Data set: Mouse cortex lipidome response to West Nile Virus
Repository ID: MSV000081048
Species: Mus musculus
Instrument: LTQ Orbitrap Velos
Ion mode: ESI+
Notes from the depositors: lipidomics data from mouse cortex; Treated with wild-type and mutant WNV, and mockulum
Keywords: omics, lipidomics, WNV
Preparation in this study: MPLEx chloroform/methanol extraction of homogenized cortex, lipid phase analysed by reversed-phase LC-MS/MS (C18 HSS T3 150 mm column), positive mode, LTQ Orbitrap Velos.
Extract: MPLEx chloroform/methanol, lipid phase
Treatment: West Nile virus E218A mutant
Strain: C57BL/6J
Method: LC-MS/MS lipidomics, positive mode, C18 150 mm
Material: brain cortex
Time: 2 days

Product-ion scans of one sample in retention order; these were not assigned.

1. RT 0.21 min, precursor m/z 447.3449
over 50%: 141.0200 / 289.0495
10 to 50%: 99.0772 / 307.1677 / 429.1434 / 431.1042
up to 10%: 148.9906 / 265.8406 / 342.9514 / 347.2366 / 386.8802 / 388.9286 / 401.9389 / 403.0160 / 430.0352 / 431.8455

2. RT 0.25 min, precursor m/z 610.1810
over 50%: 149.0449 / 221.0842 / 285.0092 / 355.0695
10 to 50%: 167.0553 / 239.0946 / 266.9993 / 281.0505 / 299.0617 / 344.9756 / 400.9853 / 418.9948
up to 10%: 161.1833 / 225.0439 / 335.6915 / 338.0085 / 359.1766 / 415.0346 / 426.9225 / 472.3633 / 592.9756

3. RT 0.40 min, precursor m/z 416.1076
over 50%: 371.2791
10 to 50%: 327.9814 / 330.9822 / 353.1766 / 399.0679
up to 10%: 107.1175 / 204.0580 / 227.1587 / 266.9818 / 277.3076 / 299.3082 / 300.1351 / 309.9205 / 319.0097 / 327.0781 / 335.0901 / 339.9817 / 354.2548 / 375.0541 / 380.3658 / 397.3469 / 399.8832

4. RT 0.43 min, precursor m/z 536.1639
over 50%: 149.0448 / 281.0510 / 299.0617
10 to 50%: 167.0555 / 221.0841 / 223.0638 / 341.0179 / 344.9765 / 359.0283 / 415.0364
up to 10%: 122.0335 / 128.9541 / 147.0647 / 225.0418 / 239.0943 / 326.9686 / 482.7600

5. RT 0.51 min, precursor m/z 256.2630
over 50%: 238.1616 / 239.2108
10 to 50%: 220.2300
up to 10%: 136.0337 / 143.0207 / 148.1668 / 153.1375 / 154.0435 / 161.1380 / 172.1749 / 173.1617 / 186.0618 / 197.2182 / 198.1295 / 200.0676 / 201.0382 / 212.1318 / 213.2243 / 215.8945 / 221.2124 / 224.1730 / 228.1788

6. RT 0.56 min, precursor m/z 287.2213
over 50%: 177.0237
10 to 50%: 225.0172 / 241.8034 / 269.2305
up to 10%: 123.1057 / 177.9786 / 187.0877 / 204.8396 / 227.2040 / 231.2903 / 234.1656 / 243.0207 / 244.1199 / 255.1543 / 270.1777

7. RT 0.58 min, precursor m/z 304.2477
over 50%: 164.9203
10 to 50%: 128.9536 / 218.8641
up to 10%: 100.9846 / 113.0610 / 115.9059 / 130.9305 / 140.8284 / 142.9487 / 261.7926 / 275.8806 / 279.1318

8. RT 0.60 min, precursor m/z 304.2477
over 50%: 287.1724
10 to 50%: 113.0911 / 195.1342 / 218.9088 / 240.7732 / 259.1380 / 260.8625 / 262.1693 / 262.9190 / 276.0498 / 285.9685
up to 10%: 88.1134 / 128.9383 / 243.7427 / 259.8920

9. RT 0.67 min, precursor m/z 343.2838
over 50%: 231.1838
10 to 50%: 101.0283 / 119.0331 / 240.1606 / 243.2327 / 298.1249 / 325.0684 / 325.9542
up to 10%: 113.0889 / 162.9410 / 199.0519 / 211.1819 / 254.1030 / 280.2328 / 283.3518 / 287.3126 / 289.2841 / 297.3041 / 300.3624 / 307.0593 / 313.1360 / 315.0229

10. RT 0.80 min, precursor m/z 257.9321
over 50%: 240.1338 / 241.1066
10 to 50%: 59.0868 / 180.2004 / 197.1025 / 213.2140 / 216.1135 / 216.9713 / 229.8643 / 239.1525
up to 10%: 136.0591 / 147.0297 / 148.1758 / 157.1925 / 182.1133 / 202.0947 / 210.0997 / 212.1005 / 217.8382 / 222.1987

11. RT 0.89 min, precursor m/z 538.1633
over 50%: 521.0186
10 to 50%: 281.0169 / 283.0276 / 505.1487
up to 10%: 282.0756 / 474.9841

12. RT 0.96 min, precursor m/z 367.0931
over 50%: 308.9925
10 to 50%: 340.0469
up to 10%: 175.0660 / 233.2699 / 239.1089 / 276.9165 / 304.8211 / 307.2884 / 321.2360 / 321.9613 / 322.9664

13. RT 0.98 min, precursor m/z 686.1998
over 50%: 431.0642
10 to 50%: 355.1183 / 357.0291 / 428.9968 / 430.0229
up to 10%: 207.0930 / 295.0209 / 341.0787 / 342.0952 / 343.0189 / 356.0248 / 371.0282 / 586.3626 / 595.8845 / 601.3270 / 623.0866 / 627.1539 / 640.5504 / 641.5936 / 653.2383 / 668.1833 / 668.9058

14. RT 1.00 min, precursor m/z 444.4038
over 50%: 399.1413 / 427.2021
10 to 50%: 258.0720 / 283.2037 / 352.9413 / 358.8447 / 362.6990 / 369.0309 / 381.2611 / 384.8800 / 386.7834 / 399.9754 / 425.8589 / 426.4941 / 428.1806 / 435.9745
up to 10%: 223.1606 / 251.8881 / 293.0834 / 306.2418 / 359.8978 / 389.3952

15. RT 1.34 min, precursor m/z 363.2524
over 50%: 247.0319
10 to 50%: 148.8965 / 265.0905 / 344.8284
up to 10%: 318.8839 / 345.8540

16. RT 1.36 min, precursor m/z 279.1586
over 50%: 204.9806
10 to 50%: 148.9596 / 261.1774
up to 10%: 167.0486 / 202.0510 / 203.2158 / 243.1822

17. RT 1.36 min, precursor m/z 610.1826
over 50%: 355.0698
10 to 50%: 149.0446 / 221.0844 / 239.0944 / 281.0512 / 285.0092 / 299.0614 / 400.9837 / 415.0364
up to 10%: 167.0566 / 225.0421 / 266.9970 / 344.9765 / 418.9965

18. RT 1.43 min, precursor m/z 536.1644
over 50%: 149.0447 / 281.0508 / 299.0615
10 to 50%: 167.0550 / 221.0841 / 223.0630 / 341.0176 / 344.9763 / 359.0282 / 415.0359
up to 10%: 183.0216 / 225.0429 / 239.0948 / 326.9637 / 441.6763

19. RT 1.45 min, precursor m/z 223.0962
over 50%: 164.9575
up to 10%: 106.9044 / 109.1022 / 128.9532 / 182.8950 / 182.9136 / 182.9690 / 196.9330 / 205.1583 / 205.1948 / 207.0332 / 209.0105

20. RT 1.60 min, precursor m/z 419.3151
over 50%: 127.0564 / 275.1132 / 293.1045
10 to 50%: 149.0748 / 400.9212
up to 10%: 303.1723 / 306.8201 / 347.1022 / 356.0206 / 358.8401 / 361.2209 / 378.8446 / 383.8712 / 401.7457 / 402.4558

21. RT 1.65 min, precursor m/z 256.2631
over 50%: 238.1778 / 239.0670
10 to 50%: 185.0972 / 202.2188 / 212.8905 / 215.0537 / 220.1413 / 239.9516
up to 10%: 125.1192 / 126.1673 / 149.1963 / 151.1149 / 157.0257 / 161.1017 / 163.2022 / 170.1035 / 182.0309 / 186.0628 / 197.9750 / 214.1055 / 221.0061 / 228.1815

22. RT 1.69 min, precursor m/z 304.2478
over 50%: 258.9432 / 286.1006 / 287.0490
10 to 50%: 113.0398 / 164.1048 / 164.9397 / 246.1925 / 259.9931 / 289.0209
up to 10%: 153.0431 / 159.0180 / 219.0732 / 223.8506 / 241.1935 / 288.0962

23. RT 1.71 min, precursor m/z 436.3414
over 50%: 98.9842
10 to 50%: 128.9532 / 210.9496 / 212.9472
up to 10%: 149.1127 / 241.8503 / 287.9221 / 291.0370 / 337.2425 / 338.1674 / 345.8840

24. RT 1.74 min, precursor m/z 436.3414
over 50%: 391.2200
10 to 50%: 322.8161 / 324.8864
up to 10%: 212.8649 / 322.0037 / 323.9435 / 351.2948 / 373.0835 / 392.9177 / 418.1401 / 419.1040

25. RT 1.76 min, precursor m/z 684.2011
over 50%: 341.0174 / 355.0694 / 359.0283
10 to 50%: 149.0449 / 221.0839 / 225.0420 / 239.0936 / 281.0508 / 285.0109 / 299.0607 / 429.0874
up to 10%: 170.7910 / 270.9968 / 400.9821 / 418.9948 / 436.8614 / 514.0507 / 537.1559 / 599.5313 / 676.5410

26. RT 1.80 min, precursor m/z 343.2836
over 50%: 231.1006
10 to 50%: 101.0324 / 118.9450 / 240.2573 / 243.1617 / 245.1402 / 280.3359 / 283.0146 / 299.2167 / 315.3628 / 325.0899
up to 10%: 184.9932 / 195.0919 / 203.0678 / 223.1522 / 227.2209 / 241.0731 / 258.0287 / 281.9471 / 285.2720 / 301.1805 / 302.1534

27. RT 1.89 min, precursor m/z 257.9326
over 50%: 240.0641 / 241.1115
10 to 50%: 198.0083 / 199.2517 / 211.9742 / 213.1071 / 216.8940 / 242.2710
up to 10%: 89.0985 / 129.0312 / 132.0854 / 133.9373 / 143.0826 / 153.0505 / 163.1079 / 173.1113 / 187.1779 / 202.1666 / 211.1805 / 214.1392 / 216.2679 / 230.1855

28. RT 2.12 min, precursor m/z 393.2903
over 50%: 149.0595 / 150.0315 / 281.1552 / 375.2463
10 to 50%: 113.1497 / 150.9850 / 167.9391 / 263.1286 / 279.1335 / 280.1357 / 312.2395 / 330.4063 / 334.1339 / 347.9314 / 376.1436 / 377.0755 / 377.8979
up to 10%: 114.0744 / 305.1833 / 307.8032 / 311.2827 / 357.6899

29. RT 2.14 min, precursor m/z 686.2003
over 50%: 431.1372
10 to 50%: 355.0576 / 357.1323 / 429.0643 / 430.2030 / 667.9805
up to 10%: 341.0581 / 343.0198 / 346.9382 / 356.1099 / 371.0852 / 384.3879 / 505.2209 / 601.7068 / 623.1950 / 640.6786 / 642.0117 / 643.4156 / 653.3522 / 656.9025 / 669.1229 / 677.5114

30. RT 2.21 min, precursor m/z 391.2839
over 50%: 148.9956 / 279.1055
10 to 50%: 71.0870 / 113.0838 / 166.9863 / 261.0912

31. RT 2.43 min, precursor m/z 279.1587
over 50%: 204.9861
10 to 50%: 148.9066 / 261.1086
up to 10%: 163.1422 / 167.0182 / 205.8936 / 221.1278 / 223.1521 / 235.0253 / 237.0269 / 237.8464 / 242.9836 / 251.1577 / 261.9992

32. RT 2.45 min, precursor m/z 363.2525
over 50%: 247.0461
10 to 50%: 99.0812 / 148.8936 / 265.1407 / 344.8706
up to 10%: 246.2252 / 261.1391 / 321.8899 / 345.8622

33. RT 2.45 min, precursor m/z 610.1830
over 50%: 355.0696
10 to 50%: 149.0447 / 221.0842 / 239.0942 / 281.0508 / 285.0093 / 299.0620 / 400.9842
up to 10%: 167.0550 / 266.9989 / 415.0363 / 418.9957

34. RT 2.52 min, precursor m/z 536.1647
over 50%: 149.0447 / 281.0508 / 299.0614
10 to 50%: 167.0551 / 221.0843 / 344.9760 / 359.0287 / 415.0355
up to 10%: 147.0652 / 223.0635 / 225.0426 / 239.0941 / 326.9676 / 341.0175

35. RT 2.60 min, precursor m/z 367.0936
over 50%: 308.9799 / 349.3018
10 to 50%: 117.0858 / 175.1162 / 322.1322 / 340.2131 / 350.2072
up to 10%: 137.1294 / 149.1956 / 173.1314 / 193.1146 / 219.9660 / 233.0714 / 238.0527 / 268.9453 / 278.9566 / 291.1111 / 323.1848 / 324.3344 / 328.8961 / 331.2147 / 332.1396

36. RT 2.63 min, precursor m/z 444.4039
over 50%: 151.9720
10 to 50%: 381.1870 / 399.2409 / 426.2541
up to 10%: 115.0953 / 123.0287 / 152.9189 / 248.1288 / 288.2719 / 319.0295 / 327.2804 / 337.3380 / 353.2014 / 363.7605 / 410.1893 / 427.1423

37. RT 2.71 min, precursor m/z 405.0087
over 50%: 274.9110 / 306.9382
10 to 50%: 97.0527 / 292.9523 / 387.1943
up to 10%: 176.9653 / 209.0302 / 227.0374 / 288.9957 / 309.1218 / 324.7639 / 341.2036 / 342.2119 / 359.0927 / 360.1606 / 369.2320

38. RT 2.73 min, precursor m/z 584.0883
over 50%: 405.0858 / 504.1917 / 567.3203 / 575.9786
10 to 50%: 464.2000 / 484.9478 / 539.3484 / 565.5567 / 566.3766 / 567.9538 / 575.0314
up to 10%: 369.0923 / 370.0333 / 459.6907 / 475.1927 / 481.4291 / 483.1205 / 486.1236 / 520.4956 / 531.8412 / 552.2947 / 572.7655

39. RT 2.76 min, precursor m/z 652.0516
over 50%: 448.9196
10 to 50%: 151.8814 / 341.3184 / 368.9582 / 633.3620 / 634.4914 / 635.4100
up to 10%: 249.2328 / 308.3813 / 327.8645 / 458.3151 / 467.5455 / 523.1920 / 550.2659 / 554.1573 / 571.4684 / 573.1122 / 577.9424 / 588.3385 / 589.2442 / 621.9528 / 643.4268

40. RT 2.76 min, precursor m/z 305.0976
over 50%: 152.0374
10 to 50%: 174.0383
up to 10%: 103.8930 / 119.9507 / 134.9192 / 137.9040 / 138.8858 / 169.7968

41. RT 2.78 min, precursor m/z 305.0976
over 50%: 287.0542
10 to 50%: 147.9943 / 158.0201 / 242.1989 / 245.0950 / 259.9802 / 277.1777 / 288.1841
up to 10%: 133.1510 / 152.0865 / 175.0236 / 186.0770 / 205.0822 / 206.8792 / 213.1194 / 215.0828 / 233.1782 / 234.0410 / 248.1407 / 261.1409 / 263.0231 / 269.9196

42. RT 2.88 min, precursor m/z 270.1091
over 50%: 136.0616 / 270.1090
10 to 50%: 137.0651 / 138.0681
up to 10%: 138.0640

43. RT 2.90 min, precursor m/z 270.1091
over 50%: 135.9766 / 136.9609
10 to 50%: 138.0591
up to 10%: 252.0617

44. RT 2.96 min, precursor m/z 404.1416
over 50%: 279.0628 / 386.2092
10 to 50%: 359.1541 / 368.2529 / 369.1495 / 372.1761 / 387.2721 / 394.7349
up to 10%: 132.0600 / 154.0412 / 161.8563 / 237.0860 / 263.0116 / 275.0591 / 283.1085 / 296.1839 / 308.0813 / 339.1507 / 341.3401 / 351.1966 / 360.1982 / 361.0502

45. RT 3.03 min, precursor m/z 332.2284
over 50%: 290.1995 / 314.1157 / 315.0934
10 to 50%: 132.0996 / 240.1283 / 269.1603 / 272.0898 / 286.0220 / 287.1792 / 288.0681 / 298.2585
up to 10%: 125.9549 / 154.0421 / 179.1603 / 185.9890 / 217.8607 / 237.1057 / 243.0454 / 244.7657 / 254.0292 / 276.0788 / 282.2830

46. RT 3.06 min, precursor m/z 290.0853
over 50%: 273.1805
10 to 50%: 106.1019 / 158.0036 / 171.1246 / 227.1399 / 228.1845 / 245.0353 / 255.1715 / 258.2333 / 272.1548
up to 10%: 152.9957 / 159.0083 / 169.8408 / 173.1986 / 174.1340 / 200.0272 / 226.1589 / 229.1280 / 242.1675 / 246.0760 / 248.1561 / 271.1124

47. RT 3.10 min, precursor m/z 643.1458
over 50%: 268.1034
10 to 50%: 102.0913 / 342.1913
up to 10%: 133.0862 / 184.1699 / 260.1126 / 302.3142 / 376.2828 / 385.2700 / 431.8083 / 433.1641 / 448.8647 / 449.0158 / 483.0976 / 627.5652 / 639.7256

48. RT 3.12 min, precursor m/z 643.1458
over 50%: 268.1501 / 393.1588 / 517.3254 / 518.2008
10 to 50%: 260.1899 / 413.1180 / 467.4144 / 523.4379 / 543.3993 / 591.4722 / 597.5310 / 610.6646 / 619.6135 / 625.4439 / 630.9550 / 636.7388
up to 10%: 342.3628 / 375.9339 / 389.3492 / 527.6321 / 562.5204 / 616.1306

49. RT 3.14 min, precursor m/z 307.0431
over 50%: 174.9601
10 to 50%: 173.9383 / 289.1523
up to 10%: 137.0247 / 290.1871

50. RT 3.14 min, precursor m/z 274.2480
over 50%: 139.0576 / 142.0699
10 to 50%: 121.0284 / 167.0340 / 196.1114
up to 10%: 105.0690 / 106.0875 / 111.0794 / 178.0488 / 196.0607 / 197.0441 / 201.0477 / 201.1567 / 219.0564 / 229.1059 / 256.0810

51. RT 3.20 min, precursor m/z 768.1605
over 50%: 627.5789 / 723.5543
10 to 50%: 398.1289 / 519.4551 / 553.3809 / 642.8616 / 680.4501 / 732.3846 / 750.4907 / 751.5487
up to 10%: 175.0380 / 265.0609 / 508.2739 / 529.4402 / 557.4426 / 583.2977 / 636.1992 / 639.4185 / 666.4000 / 722.5718 / 724.5342 / 752.7628

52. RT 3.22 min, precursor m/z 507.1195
over 50%: 257.0494 / 382.0975
10 to 50%: 131.9364 / 381.2583 / 489.3925 / 490.2970
up to 10%: 337.2010 / 379.9797 / 425.7621 / 433.3981 / 463.3400 / 488.4521 / 495.7251

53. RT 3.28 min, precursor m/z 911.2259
over 50%: 356.2028 / 433.2820 / 472.4740 / 650.7644 / 739.5481 / 838.5692 / 867.7950 / 875.7264 / 892.6030
10 to 50%: 215.1665 / 387.2410 / 595.3916 / 618.4534 / 637.5991 / 643.3120 / 812.5796 / 842.7419 / 857.3746 / 865.5195 / 874.6093 / 877.2615 / 894.5188

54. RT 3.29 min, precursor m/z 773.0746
over 50%: 148.0038 / 273.0184 / 398.0329

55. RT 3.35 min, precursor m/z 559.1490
over 50%: 176.0405 / 313.0518 / 329.0917
10 to 50%: 148.0345 / 159.0278 / 181.0097 / 202.9916 / 291.0696 / 313.1176 / 329.0250 / 330.0945
up to 10%: 149.0185 / 160.0668 / 177.0448 / 185.9598 / 186.9950 / 192.0141 / 226.9878 / 230.0373 / 231.0406 / 330.0289 / 395.0541

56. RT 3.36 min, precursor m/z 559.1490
over 50%: 394.9642 / 477.0392
10 to 50%: 499.1029 / 540.2526
up to 10%: 239.0315 / 362.3368 / 365.2777 / 387.3158 / 392.8640 / 398.0434 / 411.0351 / 413.0580 / 420.9497 / 448.9834 / 461.0826 / 461.9986 / 469.0536 / 474.9887 / 477.9461 / 498.1973 / 514.1433 / 515.2288

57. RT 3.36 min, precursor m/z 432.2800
over 50%: 104.9923 / 186.9952
10 to 50%: 268.9983
up to 10%: 104.1070 / 221.0184 / 280.0919

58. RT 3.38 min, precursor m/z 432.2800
over 50%: 268.9477 / 349.9516
10 to 50%: 267.9285 / 284.9329 / 334.0355 / 351.0536
up to 10%: 202.8997 / 269.7246 / 284.1456 / 301.0074 / 415.1976

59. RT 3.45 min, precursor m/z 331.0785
over 50%: 166.9489 / 271.1599 / 314.2089
10 to 50%: 191.0468 / 199.1113 / 249.1166 / 255.0808 / 272.7113 / 287.2153 / 313.2558
up to 10%: 99.0154 / 177.0023 / 193.8718 / 195.0150 / 203.0576 / 206.1161 / 207.0070 / 227.1730 / 229.0981 / 253.0409 / 262.0524 / 311.0699

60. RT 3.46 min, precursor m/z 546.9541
over 50%: 465.0107
10 to 50%: 355.1665 / 361.9217 / 363.2523 / 378.0756 / 383.0073 / 398.9882 / 400.1599 / 400.9926 / 415.5045 / 417.2234 / 449.0277 / 459.1891 / 471.0586 / 502.4447 / 503.0827 / 528.1865
up to 10%: 343.2178 / 360.2356 / 416.2002 / 515.4893 / 529.2668

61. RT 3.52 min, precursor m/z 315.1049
over 50%: 255.0401
10 to 50%: 150.9833 / 184.0946 / 186.0234 / 269.0468 / 297.0789 / 298.1300
up to 10%: 138.9650 / 147.1676 / 167.8874 / 175.0105 / 184.9729 / 191.1834 / 226.1182 / 227.7919 / 233.1348 / 241.2593 / 271.0372 / 279.0970 / 280.1582 / 282.2689 / 283.0707

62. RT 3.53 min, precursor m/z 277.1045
over 50%: 148.0155
10 to 50%: 147.0883 / 259.1162
up to 10%: 130.0836 / 160.1458 / 161.2051 / 194.9668 / 203.1727 / 212.0670 / 217.0603 / 221.1843 / 231.2000 / 235.2706 / 260.0508

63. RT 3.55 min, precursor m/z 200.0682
over 50%: 140.8949 / 182.0251 / 183.1408
10 to 50%: 140.1462 / 172.2247
up to 10%: 111.1097 / 145.0408 / 153.0938 / 158.0265 / 158.9115 / 168.0586
